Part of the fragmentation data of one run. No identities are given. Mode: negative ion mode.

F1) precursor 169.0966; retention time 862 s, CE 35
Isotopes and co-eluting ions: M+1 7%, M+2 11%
65.927 | 5
71.012 | 5
78.957 | 18
125.095 | 15
142.122 | 9
158.087 | 7
169.096 | 100

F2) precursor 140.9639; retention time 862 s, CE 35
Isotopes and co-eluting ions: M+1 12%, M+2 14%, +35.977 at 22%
56.994 | 4
74.992 | 100
75.993 | 5
117.039 | 2
140.964 | 2

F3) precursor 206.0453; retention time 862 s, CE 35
56.994 | 6
74.992 | 11
79.956 | 6
140.965 | 5
158.976 | 3
166.053 | 100
166.074 | 3
167.056 | 3
188.938 | 8

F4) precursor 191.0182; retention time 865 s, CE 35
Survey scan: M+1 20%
57.033 | 7
85.028 | 37
86.031 | 5
87.007 | 96
111.007 | 100
112.011 | 12
129.018 | 11
133.073 | 4
150.957 | 5
164.938 | 12
191.018 | 10

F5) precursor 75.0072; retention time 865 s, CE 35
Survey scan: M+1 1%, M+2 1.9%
50.337 | 2
53.842 | 2
72.991 | 4
73.028 | 3
75.007 | 100

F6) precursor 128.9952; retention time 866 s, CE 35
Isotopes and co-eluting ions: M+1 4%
58.992 | 77
66.004 | 3
67.017 | 3
68.994 | 60
85.028 | 16
98.873 | 3
128.995 | 100

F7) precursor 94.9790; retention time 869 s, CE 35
76.968 | 100
94.979 | 69

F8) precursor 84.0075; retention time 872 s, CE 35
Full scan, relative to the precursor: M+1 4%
56.088 | 88
66.613 | 100
68.687 | 89

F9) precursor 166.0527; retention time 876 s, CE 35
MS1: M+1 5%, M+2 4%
60.992 | 2
68.994 | 14
79.956 | 36
80.964 | 3
122.966 | 5
140.977 | 3
166.053 | 100

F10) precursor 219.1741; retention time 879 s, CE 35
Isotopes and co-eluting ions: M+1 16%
78.957 | 1
219.174 | 100

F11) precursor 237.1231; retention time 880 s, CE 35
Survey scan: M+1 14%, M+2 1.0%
51.023 | 1
59.012 | 2
61.987 | 5
77.101 | 2
78.957 | 5
85.096 | 2
113.093 | 2
166.053 | 16
193.132 | 13
218.910 | 4
237.123 | 100

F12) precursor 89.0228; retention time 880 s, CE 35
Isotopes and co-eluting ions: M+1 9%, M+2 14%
51.959 | 2
58.948 | 2
59.012 | 3
71.012 | 2
72.025 | 2
89.023 | 100

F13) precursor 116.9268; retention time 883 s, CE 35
59.012 | 1
60.992 | 12
72.968 | 5
73.028 | 7
74.992 | 2
99.924 | 17
116.927 | 100

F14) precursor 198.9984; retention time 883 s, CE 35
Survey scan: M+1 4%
58.992 | 22
68.994 | 24
78.957 | 7
128.995 | 100
146.986 | 14
154.958 | 9
172.976 | 3

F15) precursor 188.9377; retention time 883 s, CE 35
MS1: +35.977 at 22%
56.994 | 71
59.984 | 10
80.891 | 4
102.054 | 5
111.925 | 4
114.963 | 16
141.142 | 4
148.960 | 19
162.958 | 4
188.938 | 100

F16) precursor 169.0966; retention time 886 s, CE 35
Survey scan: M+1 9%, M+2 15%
74.012 | 6
78.958 | 6
96.968 | 7
125.096 | 9
126.091 | 7
150.937 | 7
169.097 | 100

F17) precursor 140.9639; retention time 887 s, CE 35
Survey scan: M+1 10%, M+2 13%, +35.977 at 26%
56.994 | 3
74.992 | 100
75.993 | 8

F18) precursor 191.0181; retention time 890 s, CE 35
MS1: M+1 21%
57.033 | 6
71.012 | 6
85.023 | 5
85.028 | 27
87.007 | 86
111.007 | 100
112.011 | 12
129.017 | 7
164.938 | 10
168.960 | 6
178.981 | 5
191.018 | 10

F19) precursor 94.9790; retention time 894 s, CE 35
76.968 | 100
94.979 | 67

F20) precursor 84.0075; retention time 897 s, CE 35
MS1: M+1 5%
57.736 | 90
68.068 | 96
70.947 | 93
71.592 | 92
74.807 | 100

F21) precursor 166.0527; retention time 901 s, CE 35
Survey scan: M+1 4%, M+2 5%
60.992 | 2
68.994 | 14
79.956 | 34
80.963 | 3
122.966 | 6
140.976 | 2
166.053 | 100

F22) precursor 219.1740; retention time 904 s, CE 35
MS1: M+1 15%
78.957 | 1
219.174 | 100

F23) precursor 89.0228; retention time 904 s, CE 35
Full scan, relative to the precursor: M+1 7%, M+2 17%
51.048 | 2
59.012 | 3
71.012 | 3
89.023 | 100

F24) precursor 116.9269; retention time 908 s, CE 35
60.992 | 12
72.968 | 5
73.028 | 7
74.992 | 3
77.049 | 1
99.007 | 1
99.924 | 17
116.927 | 100

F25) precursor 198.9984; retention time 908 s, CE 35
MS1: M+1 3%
58.992 | 21
68.994 | 27
78.957 | 3
128.995 | 100
129.032 | 2
146.986 | 14
154.958 | 9
176.941 | 3

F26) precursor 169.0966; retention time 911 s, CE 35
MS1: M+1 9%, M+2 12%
58.065 | 6
71.012 | 10
78.957 | 7
84.979 | 6
125.096 | 9
169.096 | 100

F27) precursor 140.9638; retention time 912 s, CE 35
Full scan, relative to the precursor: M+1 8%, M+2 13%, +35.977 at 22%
56.994 | 3
74.992 | 100
75.993 | 6
117.039 | 2
140.963 | 2

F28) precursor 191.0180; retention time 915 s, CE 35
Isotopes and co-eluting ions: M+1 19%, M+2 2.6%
56.025 | 4
57.033 | 12
61.928 | 5
71.012 | 5
85.028 | 39
87.007 | 85
111.007 | 100
112.010 | 9
129.018 | 10
139.125 | 6
164.938 | 10
191.017 | 7

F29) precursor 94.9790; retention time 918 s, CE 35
76.968 | 100
94.979 | 67

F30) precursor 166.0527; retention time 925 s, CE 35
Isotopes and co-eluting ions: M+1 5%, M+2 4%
60.992 | 2
68.994 | 12
79.956 | 35
80.963 | 3
122.031 | 1
122.966 | 5
140.976 | 4
166.053 | 100

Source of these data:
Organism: Mus musculus
Acquired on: Thermo Q Exactive Orbitrap
Study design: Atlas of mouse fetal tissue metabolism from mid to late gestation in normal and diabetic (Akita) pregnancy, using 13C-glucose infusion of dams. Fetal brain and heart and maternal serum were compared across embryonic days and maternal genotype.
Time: embryonic day 15
Health: diabetic pregnancy (hyperglycemic)
Treatment: 13C-glucose infusion of dam for 3 hours
Genotype: Akita diabetic dam
Material: fetal brain
Study: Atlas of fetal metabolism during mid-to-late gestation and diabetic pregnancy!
